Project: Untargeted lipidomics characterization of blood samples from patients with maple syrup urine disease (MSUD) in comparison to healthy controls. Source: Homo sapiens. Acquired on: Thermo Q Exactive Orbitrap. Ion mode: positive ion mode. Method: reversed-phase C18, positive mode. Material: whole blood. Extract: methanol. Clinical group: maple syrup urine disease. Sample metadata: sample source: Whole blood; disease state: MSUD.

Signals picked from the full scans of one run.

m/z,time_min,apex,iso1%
444.4049,0.11,8.2e3,-
182.0318,0.11,7.2e3,-
462.1467,0.11,7.1e3,-
251.0002,0.13,1.0e4,-
265.1784,0.14,9.2e3,-
983.2743,0.14,7.2e3,-
285.2061,0.14,6.7e3,-
244.2273,0.15,8.0e3,-
516.2087,0.15,7.1e3,-
153.0508,0.15,6.5e3,-
301.1411,0.16,9.1e3,-
430.9337,0.23,2.4e5,-
466.9121,0.23,1.7e5,-
296.0662,0.25,2.7e5,-
158.9222,0.25,2.5e5,-
192.9989,0.25,2.4e5,-
246.9173,0.25,2.3e5,-
195.9774,0.27,2.7e5,-
564.7601,0.27,2.7e5,-
198.8761,0.27,2.6e5,-
208.9727,0.27,2.6e5,-
151.9512,0.27,2.5e5,-
257.9929,0.27,2.5e5,-
281.0089,0.27,2.5e5,-
326.9047,0.27,2.0e5,-
494.9639,0.27,1.7e5,-
184.0735,0.27,1.4e5,-
304.9222,0.27,1.3e5,-
402.8162,0.27,1.2e5,-
583.9471,0.29,2.7e5,-
408.8240,0.29,2.7e5,-
850.7887,0.29,2.6e5,-
640.8608,0.29,2.5e5,-
638.8609,0.29,2.5e5,-
542.8831,0.29,2.2e5,-
312.8449,0.29,2.2e5,-
624.8875,0.29,2.2e5,-
446.9478,0.29,2.1e5,-
344.9724,0.29,2.1e5,-
608.9143,0.29,2.1e5,-
946.7661,0.29,2.1e5,-
294.8551,0.29,2.1e5,-
736.8367,0.29,2.0e5,-
334.8084,0.29,2.0e5,-
574.8288,0.29,1.9e5,-
462.9212,0.29,1.9e5,-
476.8511,0.29,1.8e5,-
286.9308,0.29,1.7e5,-
558.8556,0.29,1.6e5,-
192.9066,0.29,1.6e5,-
302.9046,0.31,2.7e5,-
938.8628,0.31,2.6e5,-
986.7830,0.31,2.6e5,-
500.8957,0.31,2.5e5,-
864.7623,0.31,2.5e5,-
972.8100,0.31,2.4e5,-
830.7653,0.31,2.3e5,-
906.7798,0.31,2.3e5,-
866.7627,0.31,2.2e5,-
832.8150,0.31,2.2e5,-
696.8509,0.31,2.2e5,-
834.8139,0.31,2.2e5,-
712.8244,0.31,2.1e5,-
136.9343,0.31,2.1e5,-
140.9363,0.31,1.9e5,-
630.8206,0.31,1.9e5,-
155.7838,0.31,1.9e5,-
532.8430,0.31,1.8e5,-
988.7828,0.31,1.8e5,-
136.9354,0.31,1.7e5,-
824.9114,0.31,1.7e5,-
474.8347,0.31,1.7e5,-
956.8351,0.31,1.6e5,-
794.8278,0.31,1.6e5,-
402.9190,0.31,1.6e5,-
962.7388,0.31,1.6e5,-
744.9072,0.31,1.6e5,-
400.8814,0.31,1.6e5,-
880.7350,0.31,1.5e5,-
842.8819,0.31,1.5e5,-
227.1154,0.31,1.2e5,-
932.7907,0.31,1.1e5,-
376.8581,0.33,2.2e5,-
318.8782,0.33,2.1e5,-
482.8858,0.33,1.8e5,-
948.7638,0.33,1.7e5,-
384.9069,0.33,1.5e5,-
596.8348,0.33,1.1e5,-
223.0244,0.35,2.4e5,-
207.0506,0.35,1.5e5,-
360.9554,0.35,1.4e5,-
429.2397,0.35,1.1e5,-
193.0348,0.35,7.9e4,-
278.9514,0.37,2.3e5,-
351.1928,0.37,1.4e5,-
295.2265,0.37,6.7e4,-
262.9776,0.39,7.1e4,-
298.6639,0.39,6.8e4,-
288.9481,0.39,5.5e4,-
147.0763,0.39,4.0e4,-
421.1981,0.41,1.6e5,-
245.1147,0.41,3.3e4,-
147.1127,0.43,2.3e5,-
317.1146,0.43,7.0e4,-
447.2139,0.43,3.2e4,-
242.0786,0.43,2.6e4,-
206.0272,0.43,2.4e4,-
511.1932,0.46,6.9e4,-
133.0971,0.46,6.1e4,-
130.0863,0.46,5.8e4,-
175.1189,0.46,5.6e4,-
440.3366,0.46,4.2e4,-
614.1603,0.46,3.5e4,-
341.0031,0.46,3.5e4,-
179.1065,0.46,3.3e4,-
267.0628,0.46,2.2e4,-
469.1619,0.48,1.1e5,28
381.1094,0.48,6.0e4,-
574.2905,0.48,5.7e4,-
158.0402,0.48,4.8e4,-
536.3343,0.48,3.6e4,-
157.0454,0.48,3.5e4,-
425.1357,0.48,3.0e4,-
350.0578,0.48,2.8e4,-
317.1358,0.48,2.1e4,-
253.0833,0.48,1.8e4,-
269.1281,0.50,2.0e5,17
289.1408,0.50,1.4e5,-
341.0700,0.50,1.2e5,-
322.9924,0.50,9.5e4,-
348.0700,0.50,5.7e4,-
476.2767,0.50,5.1e4,-
311.1251,0.50,4.9e4,-
185.0820,0.50,4.6e4,-
297.1333,0.50,4.4e4,-
588.1881,0.50,3.7e4,-
405.2039,0.50,3.4e4,-
430.2433,0.50,2.8e4,-
305.1274,0.50,2.6e4,-
265.0833,0.50,2.5e4,-
349.0072,0.50,2.4e4,-
281.0783,0.50,2.4e4,-
431.2062,0.50,2.4e4,-
278.1078,0.50,1.9e4,-
397.1772,0.50,1.9e4,-
329.1358,0.50,1.6e4,-
353.1358,0.50,1.4e4,-
266.9663,0.52,2.4e5,-
502.3157,0.52,2.0e5,30
344.2792,0.52,1.3e5,-
570.2457,0.52,1.2e5,36
350.0150,0.52,1.0e5,-
346.0091,0.52,8.5e4,-
488.2993,0.52,7.7e4,29
460.2683,0.52,7.0e4,-
186.0793,0.52,6.8e4,-
428.0364,0.52,6.4e4,-
267.0990,0.52,4.9e4,-
246.1370,0.52,4.6e4,-
309.1095,0.52,4.1e4,-
516.3312,0.52,3.6e4,-
315.1316,0.52,3.4e4,-
391.1018,0.52,3.2e4,-
277.0834,0.52,2.9e4,-
275.1251,0.52,2.7e4,-
327.1201,0.52,2.7e4,-
287.1251,0.52,2.6e4,-
325.1044,0.52,2.4e4,-
295.0940,0.52,2.4e4,-
403.1876,0.52,2.3e4,-
364.9636,0.52,2.0e4,-
297.1458,0.52,2.0e4,-
261.1096,0.52,1.9e4,-
341.1359,0.52,1.9e4,-
232.0732,0.52,1.8e4,-
385.1619,0.52,1.8e4,-
283.9928,0.52,1.5e4,-
153.0655,0.52,1.4e4,-
381.2509,0.54,2.4e5,-
351.0989,0.54,1.3e5,26
231.0991,0.54,6.8e4,-
343.2951,0.54,6.3e4,-
353.0782,0.54,4.8e4,-
349.0174,0.54,3.9e4,-
500.2989,0.54,3.6e4,-
255.0990,0.54,2.8e4,-
206.1517,0.54,2.7e4,-
303.1203,0.54,2.3e4,-
345.1310,0.54,2.2e4,-
339.1202,0.54,2.2e4,-
323.1253,0.54,2.1e4,-
285.1094,0.54,2.0e4,-
189.0522,0.56,7.7e4,-
440.2766,0.56,6.6e4,-
352.2242,0.56,6.1e4,-
245.1409,0.56,3.8e4,-
190.0030,0.56,3.6e4,-
195.1015,0.56,3.6e4,-
166.0514,0.56,3.6e4,-
283.0938,0.56,3.5e4,-
325.1407,0.56,2.4e4,-
271.2263,0.56,2.3e4,-
240.2318,0.56,1.6e4,-
337.1044,0.56,1.6e4,-
441.2615,0.56,1.5e4,-
367.2375,0.59,1.6e5,23
434.2069,0.59,7.1e4,-
295.2264,0.59,6.7e4,-
333.1821,0.59,3.0e4,-
269.0783,0.59,2.2e4,-
169.0372,0.59,2.1e4,-
319.2252,0.59,1.7e4,-
445.2457,0.61,1.5e5,18
158.1651,0.61,1.1e5,-
404.2190,0.61,8.4e4,-
474.2974,0.61,5.1e4,-
551.1439,0.61,5.1e4,-
277.2158,0.61,4.3e4,-
315.0832,0.61,3.6e4,-
183.0977,0.61,3.0e4,-
295.1174,0.61,2.0e4,-
142.0349,0.61,1.4e4,-
383.1466,0.61,1.3e4,-
437.1930,0.63,1.9e5,27
281.1380,0.63,1.2e5,17
467.1823,0.63,4.8e4,-
397.2002,0.63,2.9e4,-
494.2873,0.63,2.9e4,-
535.1698,0.63,2.8e4,-
496.3026,0.63,2.3e4,-
243.1184,0.63,1.9e4,-
378.2399,0.65,2.5e5,20
370.2947,0.65,3.1e4,-
135.0804,0.65,2.4e4,-
487.2794,0.65,2.0e4,-
146.1650,0.65,9.9e3,-
627.1734,0.67,2.9e4,-
262.2526,0.67,2.8e4,-
224.0626,0.67,2.3e4,-
303.2314,0.67,2.0e4,-
204.0901,0.67,9.5e3,-
414.3362,0.69,2.2e5,31
223.0635,0.69,1.7e5,-
244.1028,0.69,6.9e4,-
283.1210,0.69,3.8e4,-
369.1824,0.69,2.8e4,-
264.0900,0.69,2.0e4,-
233.1492,0.72,1.4e4,-
182.0662,0.72,1.3e4,-
571.2864,0.76,2.9e4,-
335.1981,0.76,2.8e4,-
396.3105,0.76,2.0e4,-
183.1380,0.76,1.7e4,-
339.2893,0.76,1.7e4,-
1250.3604,0.76,1.6e4,-
251.2368,0.76,1.4e4,-
384.2740,0.76,1.0e4,-
555.1766,0.76,9.5e3,-
372.3189,0.78,1.5e5,-
714.1535,0.78,1.2e5,50
297.2423,0.78,7.0e4,25
202.0922,0.78,6.9e4,-
206.0773,0.78,5.9e4,-
1232.3499,0.78,4.1e4,53
183.0614,0.78,4.1e4,-
373.1208,0.78,4.0e4,-
462.2978,0.78,3.3e4,-
298.1870,0.78,2.8e4,-
736.1356,0.78,2.4e4,43
679.2422,0.78,2.0e4,-
359.2212,0.78,1.8e4,-
349.2370,0.78,1.5e4,-
480.3084,0.78,1.2e4,-
505.1830,0.78,1.2e4,-
327.0235,0.78,1.1e4,-
165.0910,0.78,1.1e4,-
712.1571,0.78,1.0e4,-
280.2350,0.78,9.6e3,-
546.2825,0.80,2.4e5,31
563.2652,0.80,6.4e4,41
484.2540,0.80,4.3e4,-
389.0949,0.80,2.7e4,-
752.1084,0.80,2.0e4,-
522.2824,0.80,1.9e4,-
714.1882,0.80,1.7e4,-
655.2074,0.80,9.8e3,-
657.2027,0.82,1.5e5,44
570.2824,0.82,8.0e4,-
698.1793,0.82,7.8e4,45
674.2385,0.82,5.7e4,47
1249.3554,0.82,1.9e4,-
672.1418,0.82,1.2e4,-
610.5405,0.82,1.1e4,-
614.1814,0.85,1.9e5,40
1231.3464,0.85,4.7e4,-
423.1564,0.85,2.6e4,-
716.1562,0.85,2.2e4,-
416.2673,0.85,1.5e4,-
613.1827,0.85,1.4e4,-
506.2383,0.85,1.3e4,-
304.2997,0.87,5.0e4,28
621.3028,0.87,3.2e4,-
638.3296,0.87,2.5e4,-
463.2118,0.87,1.6e4,-
230.2478,0.89,1.1e5,19
572.2982,0.89,6.8e4,-
597.3031,0.89,2.0e4,-
628.1941,0.89,1.4e4,-
616.2186,0.89,1.2e4,-
468.3895,0.89,9.9e3,-
512.4159,0.89,9.4e3,-
265.1780,0.89,8.7e3,-
761.2191,0.89,8.6e3,-
422.3261,0.91,2.5e5,30
446.3262,0.91,6.9e4,-
246.1005,0.91,1.1e4,-
906.2583,0.91,1.0e4,-
258.1699,0.91,7.8e3,-
696.3711,0.93,2.9e4,-
369.3510,0.93,2.5e4,-
520.5083,0.93,1.6e4,-
337.2733,0.95,3.5e4,-
459.2504,0.95,2.0e4,-
758.5682,0.95,1.8e4,-
221.1535,0.95,1.4e4,-
1057.2940,0.95,1.1e4,-
542.3237,0.97,2.6e5,32
362.2449,0.97,1.2e5,20
402.2376,0.97,1.1e5,-
418.2114,0.97,8.4e4,-
181.0283,0.97,5.1e4,-
548.2978,0.97,3.6e4,-
440.1935,0.97,2.8e4,-
272.2580,0.97,2.7e4,-
435.2505,0.97,2.0e4,-
282.2788,0.97,1.9e4,-
253.1909,0.97,1.4e4,-
218.1078,0.97,1.3e4,-
257.2665,0.97,1.0e4,-
151.1118,0.97,1.0e4,-
518.3236,1.00,1.9e5,29
506.2641,1.00,7.2e4,-
478.3211,1.00,5.5e4,-
490.2899,1.00,5.5e4,-
254.2476,1.00,2.3e4,-
316.2843,1.00,1.4e4,-
321.2401,1.00,1.1e4,-
244.1906,1.00,8.8e3,-
574.3515,1.02,3.0e4,-
309.2416,1.02,2.6e4,-
344.2261,1.02,2.6e4,-
139.0865,1.02,1.8e4,-
242.1234,1.02,1.8e4,-
417.2393,1.02,1.8e4,-
314.2686,1.02,1.5e4,-
625.2365,1.02,1.5e4,-
352.3205,1.02,1.3e4,-
337.1043,1.02,1.2e4,-
734.2492,1.02,1.2e4,-
129.1023,1.02,1.2e4,-
274.1707,1.02,1.1e4,-
349.2356,1.02,1.1e4,-
225.1484,1.02,9.4e3,-
500.2765,1.04,1.8e5,30
426.2608,1.04,6.8e4,-
387.1360,1.04,4.0e4,-
344.2792,1.04,3.3e4,-
540.3891,1.04,2.4e4,-
256.2994,1.04,2.1e4,-
243.1589,1.04,1.6e4,-
246.2426,1.04,1.2e4,-
261.1544,1.04,1.1e4,-
283.1747,1.04,1.1e4,-
760.5828,1.04,1.0e4,-
153.0658,1.04,1.0e4,-
200.1279,1.04,8.7e3,-
187.0964,1.04,8.6e3,-
498.2820,1.06,1.1e5,-
476.2765,1.06,6.2e4,30
573.3024,1.06,4.7e4,-
397.2002,1.06,3.5e4,-
214.2527,1.06,1.7e4,-
269.1745,1.06,1.4e4,-
137.1073,1.06,1.1e4,-
398.3411,1.08,1.4e5,34
436.2816,1.08,9.6e4,-
374.3257,1.08,2.1e4,-
467.3726,1.08,2.1e4,-
538.1626,1.08,2.0e4,-
386.3258,1.10,1.0e5,24
640.3445,1.10,9.8e4,-
298.2736,1.10,5.4e4,-
280.2630,1.10,4.7e4,-
532.2791,1.10,3.8e4,-
516.3055,1.10,3.5e4,-
420.2266,1.10,2.6e4,-
512.3341,1.13,1.3e5,-
574.3133,1.13,5.7e4,-
404.2530,1.13,5.3e4,-
263.1336,1.13,2.6e4,-
